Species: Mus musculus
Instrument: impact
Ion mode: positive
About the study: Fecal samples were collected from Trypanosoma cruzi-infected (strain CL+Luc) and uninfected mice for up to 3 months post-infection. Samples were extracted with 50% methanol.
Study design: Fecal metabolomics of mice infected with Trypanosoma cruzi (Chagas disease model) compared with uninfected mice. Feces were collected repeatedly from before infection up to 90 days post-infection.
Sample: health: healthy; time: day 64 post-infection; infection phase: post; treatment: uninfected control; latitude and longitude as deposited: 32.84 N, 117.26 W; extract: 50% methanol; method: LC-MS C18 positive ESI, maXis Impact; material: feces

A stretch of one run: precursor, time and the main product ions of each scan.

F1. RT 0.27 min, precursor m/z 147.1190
<67.058, 3>; <84.049, 55>; <84.085, 100>;
<85.053, 2>; <85.090, 3>; <87.050, 5>;
<100.117, 8>; <102.058, 3>; <130.052, 3>;
<130.089, 3>

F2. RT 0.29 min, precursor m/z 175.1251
<68.055, 3>; <70.071, 100>; <71.073, 4>;
<72.086, 4>; <84.086, 5>; <98.063, 8>;
<105.007, 3>; <113.075, 4>; <116.074, 12>;
<119.021, 3>; <123.016, 3>; <130.101, 15>;
<158.096, 4>; <175.123, 4>

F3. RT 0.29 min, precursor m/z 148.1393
<61.016, 5>; <67.060, 5>; <84.049, 40>;
<84.085, 100>; <85.092, 9>; <86.996, 4>;
<87.048, 3>; <100.029, 3>; <100.116, 5>;
<102.059, 4>; <105.008, 4>; <128.022, 4>;
<130.089, 3>; <148.136, 33>

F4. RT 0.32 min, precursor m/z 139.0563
<66.041, 5>; <68.057, 3>; <81.049, 25>;
<86.997, 5>; <93.049, 100>; <94.050, 7>;
<95.064, 20>; <97.044, 5>; <103.057, 2>;
<110.039, 3>; <121.042, 62>; <123.057, 4>;
<137.050, 4>; <139.053, 14>

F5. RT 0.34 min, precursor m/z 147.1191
<67.060, 3>; <74.027, 3>; <84.049, 42>;
<84.086, 100>; <85.033, 3>; <85.090, 7>;
<86.998, 4>; <100.116, 14>; <105.006, 4>;
<130.055, 3>; <130.090, 3>

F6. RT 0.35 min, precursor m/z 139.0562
<66.036, 3>; <68.055, 5>; <81.050, 13>;
<86.996, 4>; <93.050, 100>; <94.053, 7>;
<95.065, 20>; <98.980, 4>; <105.008, 5>;
<110.038, 5>; <119.039, 4>; <121.044, 48>;
<137.050, 9>; <139.053, 13>

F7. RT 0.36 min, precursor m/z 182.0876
<77.044, 4>; <91.059, 100>; <92.061, 6>;
<95.053, 40>; <105.048, 16>; <107.054, 17>;
<109.069, 5>; <118.070, 7>; <119.053, 63>;
<123.048, 42>; <136.079, 73>; <137.082, 4>;
<147.048, 9>; <148.045, 5>

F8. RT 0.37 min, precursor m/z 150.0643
<61.017, 41>; <68.988, 20>; <84.049, 100>;
<85.052, 19>; <85.089, 22>; <86.997, 99>;
<87.999, 18>; <100.029, 18>; <105.007, 86>;
<106.008, 18>; <110.013, 20>; <123.018, 41>;
<128.023, 53>; <146.036, 20>

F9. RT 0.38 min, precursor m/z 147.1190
<82.071, 3>; <84.049, 40>; <84.085, 100>;
<85.092, 5>; <86.999, 4>; <87.049, 2>;
<100.117, 13>; <102.060, 2>; <105.008, 2>;
<119.027, 2>

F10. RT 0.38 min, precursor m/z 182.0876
<77.043, 5>; <91.059, 100>; <92.062, 6>;
<95.053, 41>; <105.048, 10>; <107.053, 20>;
<109.069, 6>; <118.069, 6>; <119.053, 69>;
<120.056, 5>; <123.048, 56>; <136.079, 65>;
<137.083, 4>; <147.048, 6>

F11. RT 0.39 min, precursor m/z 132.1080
<69.076, 12>; <70.072, 3>; <84.084, 11>;
<84.965, 3>; <86.101, 100>; <87.105, 7>

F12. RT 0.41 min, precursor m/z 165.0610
<77.044, 18>; <84.964, 100>; <91.060, 18>;
<95.053, 71>; <101.013, 21>; <102.975, 30>;
<105.049, 27>; <119.022, 11>; <119.052, 20>;
<123.047, 24>; <137.034, 13>; <138.994, 17>;
<154.990, 24>; <157.004, 15>

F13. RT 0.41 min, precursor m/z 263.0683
<86.101, 99>; <101.012, 20>; <119.023, 20>;
<129.007, 37>; <131.022, 21>; <132.106, 100>;
<147.017, 42>; <155.022, 45>; <161.034, 21>;
<162.998, 21>; <173.032, 42>; <185.033, 22>;
<190.993, 43>; <218.986, 39>

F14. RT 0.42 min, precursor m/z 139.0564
<66.040, 3>; <81.050, 9>; <93.049, 100>;
<94.053, 6>; <95.065, 15>; <105.050, 3>;
<110.039, 8>; <119.039, 10>; <120.040, 3>;
<121.044, 54>; <122.046, 4>; <137.048, 10>;
<139.055, 18>

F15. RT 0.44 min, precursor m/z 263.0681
<86.101, 100>; <98.980, 8>; <119.024, 9>;
<122.075, 8>; <129.007, 13>; <130.053, 10>;
<131.023, 11>; <132.106, 87>; <143.020, 8>;
<147.017, 14>; <161.034, 8>; <173.035, 11>;
<190.993, 16>; <218.985, 16>

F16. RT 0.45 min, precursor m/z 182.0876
<77.044, 5>; <91.059, 100>; <92.062, 5>;
<95.054, 48>; <103.058, 4>; <105.049, 13>;
<107.053, 21>; <109.070, 6>; <118.069, 9>;
<119.053, 59>; <120.058, 4>; <123.048, 48>;
<136.079, 67>; <147.047, 8>

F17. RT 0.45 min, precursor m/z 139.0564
<66.040, 5>; <81.049, 3>; <92.029, 2>;
<93.049, 100>; <94.050, 4>; <95.065, 16>;
<103.059, 3>; <110.039, 12>; <119.039, 13>;
<121.043, 60>; <122.046, 4>; <137.050, 14>;
<139.053, 12>

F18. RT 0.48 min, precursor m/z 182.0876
<77.043, 4>; <91.059, 100>; <92.063, 4>;
<95.054, 43>; <103.059, 3>; <105.049, 13>;
<107.053, 16>; <109.069, 4>; <118.069, 7>;
<119.053, 53>; <120.057, 4>; <123.048, 43>;
<136.080, 62>; <147.047, 5>

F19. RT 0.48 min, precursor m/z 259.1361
<84.048, 10>; <84.086, 100>; <84.965, 16>;
<86.102, 64>; <114.061, 12>; <130.053, 26>;
<130.090, 17>; <132.106, 24>; <142.055, 13>;
<168.111, 10>; <170.086, 19>; <178.082, 7>;
<195.115, 59>; <213.127, 42>

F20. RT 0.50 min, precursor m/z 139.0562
<66.040, 7>; <92.030, 6>; <93.049, 100>;
<94.045, 6>; <95.065, 13>; <103.059, 12>;
<105.047, 11>; <110.039, 27>; <111.044, 6>;
<119.039, 30>; <121.044, 49>; <121.069, 5>;
<137.049, 35>; <139.054, 9>

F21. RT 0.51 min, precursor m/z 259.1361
<84.049, 15>; <84.086, 100>; <86.101, 49>;
<114.057, 9>; <122.099, 9>; <130.054, 34>;
<132.107, 21>; <142.054, 13>; <147.081, 10>;
<147.118, 10>; <168.106, 16>; <170.085, 23>;
<195.115, 42>; <213.126, 42>

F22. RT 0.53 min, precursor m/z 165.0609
<65.044, 6>; <77.043, 22>; <84.965, 21>;
<91.060, 32>; <95.054, 100>; <102.975, 11>;
<103.059, 13>; <105.050, 50>; <109.069, 7>;
<110.076, 8>; <119.054, 27>; <123.048, 33>;
<133.055, 5>; <154.989, 7>

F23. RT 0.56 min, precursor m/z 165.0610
<65.045, 6>; <77.043, 24>; <84.964, 30>;
<91.058, 49>; <95.053, 100>; <96.057, 7>;
<103.058, 20>; <104.052, 7>; <105.049, 70>;
<106.052, 5>; <119.052, 29>; <120.061, 6>;
<123.048, 50>; <153.044, 5>

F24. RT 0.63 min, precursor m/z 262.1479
<69.075, 6>; <84.049, 15>; <84.086, 46>;
<85.088, 9>; <86.101, 100>; <87.106, 8>;
<101.076, 6>; <110.077, 11>; <129.107, 8>;
<130.053, 56>; <130.090, 9>; <132.106, 71>;
<133.110, 9>; <147.081, 8>

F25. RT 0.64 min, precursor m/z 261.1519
<84.049, 16>; <84.086, 89>; <86.101, 100>;
<129.107, 7>; <130.053, 36>; <130.090, 14>;
<132.106, 40>; <147.079, 10>; <148.063, 9>;
<168.104, 9>; <170.084, 7>; <195.116, 19>;
<213.125, 17>; <215.144, 8>

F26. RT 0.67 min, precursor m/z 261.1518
<69.076, 9>; <84.048, 33>; <84.086, 77>;
<86.101, 100>; <102.060, 9>; <129.106, 7>;
<130.054, 32>; <130.090, 18>; <132.106, 16>;
<147.079, 16>; <148.065, 19>; <168.104, 10>;
<195.118, 17>; <213.127, 14>

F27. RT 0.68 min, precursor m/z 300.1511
<84.049, 5>; <84.087, 6>; <86.101, 6>;
<103.060, 5>; <110.077, 12>; <120.084, 4>;
<121.068, 100>; <122.071, 7>; <123.045, 4>;
<130.091, 4>; <150.096, 22>; <156.077, 5>;
<162.060, 6>; <282.135, 15>

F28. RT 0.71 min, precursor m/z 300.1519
<72.086, 6>; <84.087, 10>; <86.101, 4>;
<103.059, 5>; <110.076, 11>; <121.069, 100>;
<122.072, 7>; <130.089, 5>; <144.072, 4>;
<150.094, 25>; <156.079, 7>; <162.059, 5>;
<162.079, 10>; <282.135, 22>

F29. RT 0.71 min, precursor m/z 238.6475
<84.050, 17>; <84.085, 56>; <86.100, 19>;
<91.059, 19>; <110.075, 17>; <119.054, 32>;
<123.048, 17>; <126.061, 10>; <129.104, 24>;
<130.090, 22>; <136.080, 100>; <146.065, 26>;
<150.059, 21>; <165.058, 15>

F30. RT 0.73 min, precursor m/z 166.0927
<77.044, 5>; <79.060, 3>; <84.965, 6>;
<91.060, 6>; <93.074, 7>; <95.054, 7>;
<103.058, 72>; <104.061, 3>; <105.049, 13>;
<107.053, 2>; <118.067, 3>; <120.084, 100>;
<121.088, 7>

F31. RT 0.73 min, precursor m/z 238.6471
<84.049, 11>; <84.086, 55>; <91.058, 11>;
<110.076, 14>; <119.053, 24>; <123.047, 24>;
<126.060, 12>; <129.108, 14>; <130.090, 21>;
<136.080, 100>; <137.081, 10>; <146.063, 16>;
<150.059, 20>; <165.060, 18>

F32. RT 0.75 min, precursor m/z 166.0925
<77.044, 4>; <79.059, 4>; <91.059, 7>;
<93.074, 6>; <95.053, 4>; <103.059, 72>;
<104.062, 4>; <105.049, 12>; <107.053, 2>;
<119.077, 3>; <120.085, 100>; <121.088, 5>

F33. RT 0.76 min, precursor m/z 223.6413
<84.048, 5>; <84.086, 19>; <86.101, 7>;
<106.068, 4>; <107.054, 6>; <110.075, 6>;
<116.054, 14>; <120.084, 4>; <130.090, 14>;
<134.064, 27>; <144.049, 24>; <162.058, 100>;
<163.061, 10>; <164.038, 10>

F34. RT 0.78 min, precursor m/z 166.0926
<77.043, 4>; <79.059, 4>; <91.059, 8>;
<93.074, 7>; <95.054, 4>; <103.059, 76>;
<104.062, 4>; <105.049, 12>; <107.054, 3>;
<120.085, 100>; <121.088, 5>

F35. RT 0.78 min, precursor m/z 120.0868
<77.044, 43>; <78.049, 3>; <91.059, 64>;
<92.063, 4>; <93.063, 5>; <95.053, 24>;
<102.051, 7>; <103.058, 96>; <104.061, 12>;
<105.048, 100>; <106.055, 7>; <118.069, 11>;
<120.085, 24>

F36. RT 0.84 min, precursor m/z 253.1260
<84.050, 26>; <84.086, 40>; <86.101, 20>;
<110.076, 23>; <119.053, 21>; <120.085, 67>;
<123.047, 25>; <129.108, 13>; <130.090, 40>;
<136.079, 100>; <137.050, 25>; <147.117, 12>;
<165.058, 40>; <234.953, 47>

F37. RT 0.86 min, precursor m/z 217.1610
<70.070, 6>; <72.087, 100>; <84.087, 33>;
<86.102, 17>; <110.076, 15>; <129.107, 8>;
<130.091, 29>; <147.117, 11>; <193.004, 13>;
<211.017, 10>

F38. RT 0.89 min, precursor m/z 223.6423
<84.086, 7>; <86.102, 4>; <91.059, 3>;
<106.069, 4>; <107.054, 6>; <110.075, 3>;
<116.054, 16>; <130.090, 5>; <134.064, 27>;
<144.049, 21>; <162.059, 100>; <163.062, 10>;
<164.038, 9>; <178.077, 3>

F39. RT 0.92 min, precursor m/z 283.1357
<103.058, 8>; <110.076, 6>; <120.085, 48>;
<121.087, 6>; <123.049, 6>; <129.106, 6>;
<135.034, 13>; <136.079, 24>; <144.087, 6>;
<146.064, 16>; <152.060, 100>; <153.045, 8>;
<165.059, 12>; <188.073, 17>

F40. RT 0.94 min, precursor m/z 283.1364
<74.065, 12>; <84.087, 9>; <103.059, 10>;
<120.085, 100>; <123.048, 10>; <123.096, 13>;
<136.079, 52>; <146.064, 26>; <152.060, 87>;
<153.047, 12>; <162.059, 9>; <165.058, 31>;
<182.085, 15>; <188.075, 25>

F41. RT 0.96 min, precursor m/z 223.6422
<84.086, 10>; <86.101, 4>; <106.069, 7>;
<107.054, 4>; <116.054, 23>; <117.059, 5>;
<120.085, 5>; <130.090, 6>; <134.063, 25>;
<144.049, 21>; <162.059, 100>; <163.060, 9>;
<164.036, 7>; <178.074, 6>

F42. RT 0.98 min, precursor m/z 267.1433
<84.087, 7>; <103.059, 14>; <110.075, 10>;
<120.085, 100>; <121.088, 8>; <129.106, 7>;
<135.036, 7>; <136.083, 5>; <137.050, 48>;
<149.007, 5>; <152.060, 59>; <153.050, 6>;
<166.089, 9>; <198.019, 5>

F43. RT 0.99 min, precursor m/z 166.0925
<77.044, 4>; <79.059, 5>; <91.059, 7>;
<93.075, 7>; <95.054, 4>; <103.058, 74>;
<104.062, 4>; <105.049, 12>; <107.053, 2>;
<119.077, 2>; <120.085, 100>; <121.088, 6>

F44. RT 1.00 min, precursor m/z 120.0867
<77.043, 35>; <91.059, 56>; <92.063, 5>;
<93.068, 4>; <95.054, 33>; <96.058, 3>;
<102.052, 7>; <103.059, 100>; <104.061, 8>;
<105.049, 84>; <106.052, 8>; <117.062, 3>;
<118.069, 12>; <120.084, 22>

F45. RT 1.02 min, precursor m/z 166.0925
<77.044, 4>; <79.059, 5>; <91.059, 8>;
<93.075, 7>; <95.053, 4>; <103.058, 75>;
<104.062, 4>; <105.049, 11>; <107.053, 3>;
<119.076, 2>; <120.085, 100>; <121.088, 6>

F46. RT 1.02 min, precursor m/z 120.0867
<65.043, 2>; <77.044, 43>; <91.059, 45>;
<92.064, 2>; <93.075, 2>; <95.054, 29>;
<102.050, 10>; <103.058, 100>; <104.061, 8>;
<105.049, 82>; <106.052, 4>; <118.069, 12>;
<120.084, 17>

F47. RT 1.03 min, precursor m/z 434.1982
<86.100, 19>; <120.084, 28>; <127.090, 25>;
<137.050, 23>; <169.100, 100>; <201.074, 74>;
<246.033, 19>; <257.199, 21>; <272.148, 22>;
<306.135, 23>; <323.158, 34>; <374.168, 21>;
<392.179, 31>; <416.180, 18>

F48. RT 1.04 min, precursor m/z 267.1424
<84.085, 9>; <91.061, 4>; <103.058, 11>;
<110.075, 7>; <120.084, 100>; <121.088, 8>;
<129.109, 5>; <135.034, 7>; <137.050, 9>;
<149.010, 5>; <152.060, 28>; <166.089, 11>;
<175.123, 6>; <234.953, 4>

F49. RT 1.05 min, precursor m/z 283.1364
<84.085, 10>; <103.058, 11>; <110.075, 7>;
<120.084, 100>; <121.089, 9>; <123.048, 13>;
<136.079, 26>; <146.063, 17>; <152.061, 11>;
<159.095, 6>; <165.057, 12>; <177.057, 6>;
<188.073, 13>; <263.907, 5>

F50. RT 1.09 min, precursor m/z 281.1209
<70.071, 6>; <84.087, 4>; <86.101, 3>;
<103.059, 12>; <110.074, 4>; <120.085, 100>;
<121.088, 5>; <129.106, 6>; <130.088, 4>;
<136.079, 13>; <150.080, 4>; <151.126, 8>;
<165.058, 4>; <235.184, 16>

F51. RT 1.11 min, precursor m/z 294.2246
<72.086, 11>; <84.085, 9>; <103.058, 6>;
<107.053, 32>; <110.074, 4>; <120.084, 56>;
<121.088, 7>; <130.053, 12>; <136.079, 9>;
<147.079, 8>; <149.063, 7>; <206.121, 100>;
<207.124, 12>; <277.193, 8>

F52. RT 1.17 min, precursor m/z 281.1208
<70.071, 9>; <84.087, 11>; <110.074, 8>;
<120.085, 100>; <121.087, 6>; <130.091, 11>;
<136.077, 8>; <146.064, 8>; <147.047, 7>;
<150.078, 7>; <151.124, 11>; <165.059, 10>;
<235.184, 18>; <263.907, 6>

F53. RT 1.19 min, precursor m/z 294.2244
<72.085, 9>; <84.087, 7>; <103.059, 12>;
<107.054, 28>; <120.084, 100>; <129.106, 7>;
<130.051, 7>; <136.078, 6>; <149.065, 10>;
<203.998, 10>; <206.120, 96>; <207.121, 10>;
<222.012, 13>; <277.193, 8>

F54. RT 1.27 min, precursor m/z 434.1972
<127.090, 34>; <159.063, 15>; <169.101, 100>;
<183.115, 16>; <201.072, 67>; <235.060, 16>;
<240.172, 21>; <257.198, 16>; <272.145, 17>;
<289.172, 13>; <306.133, 21>; <323.158, 27>;
<392.180, 41>; <416.182, 22>

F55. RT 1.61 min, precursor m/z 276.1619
<84.049, 9>; <86.101, 11>; <110.076, 11>;
<130.090, 9>; <132.107, 8>; <143.122, 13>;
<198.930, 9>; <212.929, 7>; <213.931, 7>;
<216.945, 20>; <234.954, 100>; <235.954, 9>;
<236.950, 11>; <252.965, 22>

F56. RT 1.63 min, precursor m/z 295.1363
<103.059, 11>; <107.054, 3>; <120.085, 100>;
<121.088, 10>; <130.054, 3>; <148.062, 5>;
<206.119, 4>

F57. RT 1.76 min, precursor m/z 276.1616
<86.101, 31>; <117.068, 9>; <120.085, 27>;
<129.102, 8>; <130.054, 7>; <130.090, 10>;
<132.105, 45>; <143.120, 19>; <189.126, 18>;
<198.935, 18>; <216.945, 15>; <234.953, 100>;
<252.966, 36>; <253.962, 9>

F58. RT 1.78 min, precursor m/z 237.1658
<84.085, 7>; <107.053, 100>; <108.058, 10>;
<110.078, 12>; <120.085, 32>; <168.928, 10>;
<169.936, 8>; <183.916, 11>; <185.931, 9>;
<203.941, 11>; <213.925, 7>; <216.940, 19>;
<220.136, 17>; <234.953, 46>

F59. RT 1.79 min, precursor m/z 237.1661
<84.085, 20>; <107.053, 100>; <108.057, 8>;
<110.075, 8>; <120.084, 23>; <149.063, 9>;
<169.934, 9>; <174.986, 7>; <183.919, 8>;
<198.931, 7>; <203.941, 9>; <216.944, 12>;
<220.134, 15>; <234.955, 52>

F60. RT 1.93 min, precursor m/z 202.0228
<115.059, 22>; <117.061, 17>; <118.069, 100>;
<130.070, 26>; <132.084, 30>; <142.069, 35>;
<143.077, 43>; <144.085, 44>; <146.063, 84>;
<156.978, 15>; <158.975, 22>; <159.093, 16>;
<174.985, 14>; <176.983, 54>
